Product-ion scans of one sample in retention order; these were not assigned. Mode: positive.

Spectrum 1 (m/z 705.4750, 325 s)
m/z 149.0964;408 155.1077;251 163.1451;377 167.1030;274 195.1384;529 201.1612;328 211.1477;461 213.1660;271 215.1787;404 221.1531;263 225.1674;362 229.1612;289 235.1692;316 241.1918;267 243.2117;312 247.1695;423 261.1875;552 263.2034;251 275.2005;529 285.1846;560 319.2408;392 337.2554;1177 339.2667;785 340.2717;335 355.2648;3645 356.2657;701 357.2213;271 357.2794;9999 358.2841;2646 359.2881;301 373.2746;1974 374.2759;644 375.2873;804 376.2905;271 703.3323;297 703.4227;293

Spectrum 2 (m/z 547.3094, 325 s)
m/z 124.1051;199 133.0661;260 136.1074;343 161.1317;212 171.1388;637 172.1362;535 173.1468;199 190.1686;254 212.1435;254 229.1698;219 231.1746;329 240.0540;233 247.2028;206 337.2408;254 347.2103;212 352.2160;267 383.1538;336 395.0779;233 401.1631;480 403.1745;247 419.1794;1233 435.1520;212 437.1880;377 457.1875;219 463.2493;260 471.2640;315 475.2050;2829 476.2060;438 477.2139;281 493.2134;836 499.1699;219 500.3357;192 544.3589;699 544.7775;260 545.3441;349 547.3080;9999

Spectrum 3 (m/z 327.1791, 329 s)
m/z 95.0867;402 109.1022;626 115.0405;328 123.1153;417 131.0876;417 165.0896;373 185.0236;626 185.0934;283 243.0954;253 296.0642;283 312.2434;611 325.1606;1177 327.1763;9999

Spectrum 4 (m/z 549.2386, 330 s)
m/z 89.0489;512 133.0827;543 135.0786;682 171.1163;512 177.9800;465 181.9998;481 199.1385;512 227.1953;635 276.1671;496 277.0017;512 291.1923;930 291.2143;589 313.1859;698 349.1767;527 365.1452;915 384.1521;651 401.1675;2868 402.1714;543 403.8767;558 419.1754;1969 420.1724;651 429.9057;620 437.1864;2527 438.1993;1101 451.3658;481 457.1904;3364 458.1929;1194 459.1497;635 461.1813;512 475.2022;9999 475.7002;481 476.2086;1736 477.2039;976 479.0887;481 493.2199;915 549.2461;760

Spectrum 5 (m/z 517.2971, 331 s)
m/z 89.0600;486 120.0908;617 133.0665;486 133.0843;542 173.1257;673 176.9951;467 199.1331;467 201.0334;486 210.0640;561 215.1765;523 228.0999;467 239.1498;542 264.2691;953 274.0382;561 317.2111;561 363.2456;486 376.9648;542 380.0989;598 416.3289;486 417.1416;505 425.2274;691 435.1516;561 454.2075;486 456.2664;691 463.2743;523 473.1646;729 475.1652;523 475.2280;673 477.1812;505 482.3079;617 482.7351;767 491.1732;1159 492.1818;748 493.1327;523 515.3217;729 517.2981;9999

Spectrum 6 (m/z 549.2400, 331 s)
m/z 95.0498;733 124.0800;454 131.0037;425 173.1333;1012 175.1469;410 177.1236;454 187.1488;821 189.1505;806 231.1719;953 232.1890;513 240.9788;762 278.0155;733 302.9765;484 351.0627;440 365.1509;792 383.1680;1349 383.4707;733 385.1696;469 401.1710;1510 419.1795;3386 420.1789;454 437.1852;513 438.1952;1129 451.3710;440 457.1947;4179 475.2036;9999 476.2059;3371 477.2118;1554 478.2078;909 480.1993;513 493.2179;1788 495.2216;704 540.3004;586 547.3024;630 547.3563;1290 549.2359;2346

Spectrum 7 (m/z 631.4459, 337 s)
m/z 89.0596;378 133.0863;571 177.1127;207 199.1694;9999 200.1731;1284 613.4159;1211 614.4199;460 631.4464;1492

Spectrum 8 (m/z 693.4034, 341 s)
m/z 131.0793;244 133.0875;222 134.0891;244 148.1143;313 171.1467;222 173.0188;237 177.1079;313 186.0363;206 199.1693;588 200.1726;321 207.1147;275 241.1564;214 310.2798;222 312.2875;252 342.7057;237 347.2321;222 349.1765;367 350.1877;290 371.0949;321 371.1643;565 377.2049;222 385.2014;214 437.2347;222 485.3049;435 511.3714;206 552.5225;290 553.5193;214 582.2996;290 610.4904;229 635.4019;489 636.2955;275 636.3987;206 675.3802;244 690.4559;367 691.4458;710 693.4078;9999

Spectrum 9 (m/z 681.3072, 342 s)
m/z 89.0618;2257 134.1025;778 147.0635;564 147.1197;642 165.8949;622 166.0907;798 173.0988;622 173.1290;856 217.1263;798 233.2325;622 272.8318;603 275.1936;584 277.2294;701 301.2156;1089 303.1035;681 321.1843;817 332.6750;603 359.2167;584 381.2051;681 383.1733;642 421.2373;642 441.2236;584 474.2342;642 501.2531;739 545.2739;778 559.9631;662 561.2612;1634 597.2681;1050 605.4156;622 621.2838;2802 622.2875;914 677.4097;934 678.3515;584 678.4070;603 679.4235;8461 681.3144;9999

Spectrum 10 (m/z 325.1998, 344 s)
m/z 95.0197;544 132.9631;602 148.1146;802 179.1025;688 185.0251;859 188.9804;630 207.0823;602 209.1105;802 278.2539;659 279.2310;716 291.1996;745 323.1568;1146 323.1967;1117 325.2008;9999

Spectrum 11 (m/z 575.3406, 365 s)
m/z 87.0463;363 89.0580;558 102.0675;619 117.0908;726 121.0638;283 133.0854;1017 144.0721;336 146.0940;389 155.0992;310 177.1124;929 178.0950;283 201.1761;301 205.1636;398 220.1414;274 221.1417;283 233.1939;292 259.2063;336 265.1962;345 283.1790;301 297.2239;310 298.6717;301 315.0699;319 321.2586;327 322.8641;301 345.7450;310 407.2002;327 439.2675;345 445.2413;363 449.1627;283 487.1940;345 527.2396;336 529.3340;699 538.3284;389 573.3392;637 573.6550;283 575.3416;9999

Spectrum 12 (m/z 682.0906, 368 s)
m/z 80.0540;1171 87.0454;2956 89.0600;3359 117.0863;1784 121.0666;1496 124.0824;1612 131.0726;1439 133.0851;8539 144.0767;1708 147.0789;1132 166.0901;4318 177.1132;3493 188.1012;1382 199.1272;2553 221.1369;3091 232.1292;1478 247.2050;3801 265.1688;1612 289.1880;1555 291.2322;2264 292.2407;1094 298.1656;1766 311.2061;1094 362.2196;1285 363.1713;1171 407.1983;3127 451.2306;1593 674.4317;1632 674.7540;1459 678.4412;2149 679.1119;1496 679.4225;3569 679.9741;1267 680.1003;3513 680.4366;7963 682.0892;9999

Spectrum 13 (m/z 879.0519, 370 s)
m/z 85.1015;221 87.0449;385 89.0600;1443 133.0871;2059 175.0943;283 177.1124;728 221.1374;289 227.2004;9999 228.2044;1722 247.2066;505 291.2295;469 359.2785;223 451.2249;233 821.4125;311 861.5787;273 876.5747;1525 877.0726;1217 879.0530;2015

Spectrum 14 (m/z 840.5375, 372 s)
m/z 227.2009;428 228.2044;369 229.2076;141 639.3555;243 836.5867;264 837.5019;392 837.5844;153 838.0095;287 838.5073;156 840.5380;9999

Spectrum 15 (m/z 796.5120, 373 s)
m/z 227.2007;322 228.2046;213 595.3292;279 792.5587;216 793.4731;131 796.5120;9999

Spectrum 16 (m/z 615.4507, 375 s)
m/z 89.0596;449 133.0859;554 177.1123;262 227.2010;9999 228.2046;1490 597.4214;1171 598.4249;393 615.4515;1232

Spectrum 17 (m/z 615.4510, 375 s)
m/z 89.0597;442 133.0858;488 177.1127;298 227.2008;9999 228.2041;1546 597.4216;1612 598.4233;522 615.4512;1667

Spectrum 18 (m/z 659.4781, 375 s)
m/z 89.0598;521 133.0859;468 177.1122;248 227.2008;9999 228.2043;1455 597.4195;206 641.4471;949 642.4503;297 659.4773;1346

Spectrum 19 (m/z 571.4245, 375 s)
m/z 89.0593;333 133.0857;365 227.2007;9999 228.2043;1617 553.3944;1341 554.3992;406 571.4247;807

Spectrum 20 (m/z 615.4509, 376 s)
m/z 89.0599;431 133.0859;526 177.1126;263 227.2009;9999 228.2043;1493 553.3956;234 597.4208;1511 598.4246;528 615.4514;1749

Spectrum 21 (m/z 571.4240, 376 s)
m/z 89.0598;409 133.0862;403 177.1124;202 227.2008;9999 228.2039;1511 553.3944;1285 554.3983;443 571.4241;782

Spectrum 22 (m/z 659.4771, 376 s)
m/z 89.0600;456 133.0858;491 177.1126;292 227.2006;9999 228.2041;1737 597.4200;515 641.4470;764 642.4532;216 659.4783;1185

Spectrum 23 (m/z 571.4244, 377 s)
m/z 89.0599;337 133.0860;356 227.2009;9999 228.2043;1387 553.3953;1407 554.3978;437 571.4249;865

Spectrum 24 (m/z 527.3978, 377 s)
m/z 89.0597;269 133.0859;277 227.2009;9999 228.2043;1614 509.3688;1472 510.3719;384 527.3995;424

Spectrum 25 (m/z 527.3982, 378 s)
m/z 89.0601;234 133.0855;386 227.2008;9999 228.2043;1557 509.3688;1483 510.3715;446 527.3994;495

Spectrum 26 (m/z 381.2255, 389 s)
m/z 81.0718;458 95.0865;593 109.0998;391 110.1029;283 123.1161;795 179.1796;1078 180.0912;391 193.1956;445 195.1209;418 197.1827;377 207.0022;256 246.1115;256 261.1867;566 262.2240;243 263.1592;269 267.1982;283 285.0976;269 319.2170;323 321.2164;1078 322.2208;364 325.1829;216 328.1550;431 335.2772;633 336.3274;256 344.1737;216 379.2353;1280 381.2278;9999

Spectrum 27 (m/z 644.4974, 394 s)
m/z 89.0601;3552 99.0810;1776 119.0847;1506 132.0873;1351 133.0867;3437 135.1193;2355 143.0868;2201 166.0930;1506 179.1102;1274 184.1122;1544 185.1296;1699 211.0946;1390 213.1666;1815 227.1930;2394 228.2040;1699 242.2830;1737 244.9539;1428 259.2292;1274 283.2621;2470 284.2487;2046 303.2318;2741 306.2423;1390 311.2141;1351 329.2474;1621 359.2225;1853 403.2862;2085 567.3502;1312 581.3337;1390 599.3188;1312 624.1152;1312 627.4709;2085 641.3447;3359 641.4200;1621 642.3361;2201 642.3993;1544 644.4880;9999

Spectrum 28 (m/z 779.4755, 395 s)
m/z 81.0698;154 123.1182;119 133.0869;165 137.1302;207 169.1036;203 205.1094;112 227.2007;1037 227.9807;144 228.2036;607 229.2050;119 239.1725;119 262.0699;119 280.2545;112 325.2725;263 377.2174;126 379.2361;130 491.8026;112 529.8243;172 549.7557;116 558.3068;116 603.3976;126 616.3641;112 661.3334;179 667.3864;130 721.3782;144 723.3906;207 733.4566;133 734.4859;112 775.5172;533 775.8010;179 776.4847;494 776.8070;116 776.9231;161 777.5061;1507 777.8828;203 779.4772;9999

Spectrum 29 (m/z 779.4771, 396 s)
m/z 133.0881;355 149.1328;110 221.1343;95 226.1799;74 227.2003;853 228.2054;273 242.2829;104 271.2197;89 294.8585;82 303.1642;93 305.1741;84 307.2639;78 319.1663;91 325.2739;164 402.7663;71 579.3016;84 603.3613;84 662.3595;167 663.3657;156 693.6595;89 721.3724;179 723.3533;100 730.8489;86 733.4720;73 739.2834;80 740.0629;73 765.1039;82 775.4424;98 775.5200;1227 776.3981;93 776.4867;394 776.5250;463 776.9709;93 777.4960;831 777.9468;132 779.4770;9999

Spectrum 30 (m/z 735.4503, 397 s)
m/z 89.0578;107 95.0883;66 117.0879;59 131.0844;70 133.0853;134 166.0937;55 177.1042;58 184.0744;244 201.1337;65 227.1987;399 228.2070;384 229.2031;56 255.2291;59 291.2289;146 325.2718;101 332.1602;59 341.7581;62 437.1942;96 438.2658;62 535.2713;96 557.3214;120 617.3530;103 644.0000;69 656.3697;56 661.4240;73 677.3431;173 689.4608;110 717.6536;56 731.4998;306 732.4153;92 732.5068;399 732.8705;76 732.9276;63 733.4515;223 733.5060;172 735.4506;9999

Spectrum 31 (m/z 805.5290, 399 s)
m/z 89.0604;212 131.0854;212 133.0859;364 175.0761;174 177.1122;339 184.0721;170 186.1392;233 199.1255;170 213.1622;275 227.1867;195 227.2072;203 295.2396;165 307.2556;225 308.2675;254 309.2742;572 325.2673;263 451.2764;191 495.2536;170 507.2758;237 667.3926;165 692.4357;195 696.9849;165 704.6221;186 729.4079;301 742.4088;229 749.4315;174 751.3821;284 766.5490;182 801.5089;233 801.5961;356 802.5116;237 802.5803;576 803.4648;191 803.5799;242 803.9601;208 805.5275;9999

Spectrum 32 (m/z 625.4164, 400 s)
m/z 212.9147;222 227.2003;1926 228.2043;227 243.9427;214 245.9383;489 246.9197;352 247.9340;395 269.9374;219 287.9477;345 289.9437;304 309.9538;261 331.9540;338 351.9595;306 393.9677;515 413.9792;289 455.9874;337 475.9920;349 477.9886;317 540.0066;1049 558.0159;321 622.0291;9999 623.0312;2466

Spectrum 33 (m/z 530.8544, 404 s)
m/z 89.0599;1404 131.8801;268 133.0876;1019 177.1118;845 209.2002;215 211.2040;250 212.2113;309 255.2325;9999 256.2345;1736 263.0251;210 265.1664;309 303.1085;646 315.2003;210 400.7660;227 457.2752;891 458.2731;315 476.3897;221 519.8768;268 522.3394;536 522.8406;227 526.6475;215 529.2997;7001 530.8593;594

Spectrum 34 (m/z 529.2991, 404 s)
m/z 89.0583;1509 119.0863;322 133.0840;1122 146.0925;407 175.0948;256 177.1099;407 188.1036;262 199.0964;256 210.1279;315 211.2021;315 227.2025;276 229.1935;335 255.2323;9618 256.2372;1365 275.1125;361 299.1727;328 303.1145;249 328.2071;249 337.2251;485 342.1908;459 353.2104;282 387.3195;315 409.2889;249 422.2450;420 457.2841;932 458.2839;787 509.4052;466 510.3912;367 514.3865;335 519.8581;282 522.8479;866 526.3655;322 526.4426;774 527.2940;459 527.3582;466 529.2986;9999

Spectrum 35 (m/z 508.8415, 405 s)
m/z 89.0607;1369 97.0997;238 133.0849;789 177.1093;793 188.1021;378 205.1103;214 211.2061;271 221.1357;432 227.2014;8769 228.2010;1846 243.1500;354 254.1421;247 255.2327;9999 256.2376;2106 333.1859;374 447.2753;280 465.3456;206 481.2629;218 500.3329;391 500.8546;333 507.2939;1233 508.8342;288

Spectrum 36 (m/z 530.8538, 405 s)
m/z 89.0579;610 133.0871;848 134.0878;289 166.0863;269 177.1118;222 207.8410;227 210.1168;331 221.1395;248 232.1275;460 250.8088;207 254.1429;212 255.2318;9999 256.2340;1999 258.1003;243 265.1620;300 271.1636;202 275.1032;248 276.1616;527 293.1974;356 303.0952;207 333.1826;356 457.2720;604 522.3361;367 523.3467;346 523.8419;227 528.3950;202 529.2983;7709 530.8512;817

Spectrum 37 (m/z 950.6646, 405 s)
m/z 89.0596;621 133.0850;970 177.1096;304 255.2322;9999 256.2360;1821 257.2389;281 727.4092;246 933.6417;293 950.6571;4604

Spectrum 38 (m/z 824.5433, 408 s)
m/z 255.2324;391 256.2357;237 595.3310;229 820.5906;257 821.5943;143 824.5436;9999

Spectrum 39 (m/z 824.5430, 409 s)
m/z 255.2317;324 256.2357;198 257.2395;117 595.3276;252 820.5870;205 821.5986;141 824.5436;9999

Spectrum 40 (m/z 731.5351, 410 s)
m/z 89.0599;509 133.0856;726 177.1120;240 255.2322;9999 256.2355;1792 713.5031;619 714.5081;228 731.5352;1636

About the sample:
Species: Homo sapiens
Mass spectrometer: maXis impact HD
Study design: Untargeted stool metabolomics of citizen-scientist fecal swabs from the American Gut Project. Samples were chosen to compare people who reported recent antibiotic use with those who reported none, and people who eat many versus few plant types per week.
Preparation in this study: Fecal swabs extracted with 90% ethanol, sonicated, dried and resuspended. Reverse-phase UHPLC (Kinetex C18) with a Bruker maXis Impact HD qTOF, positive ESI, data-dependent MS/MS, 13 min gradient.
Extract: 90% ethanol-water
Material: stool (fecal swab)
Method: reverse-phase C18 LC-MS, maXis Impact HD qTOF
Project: American Gut Phase 1 - Metabolomics
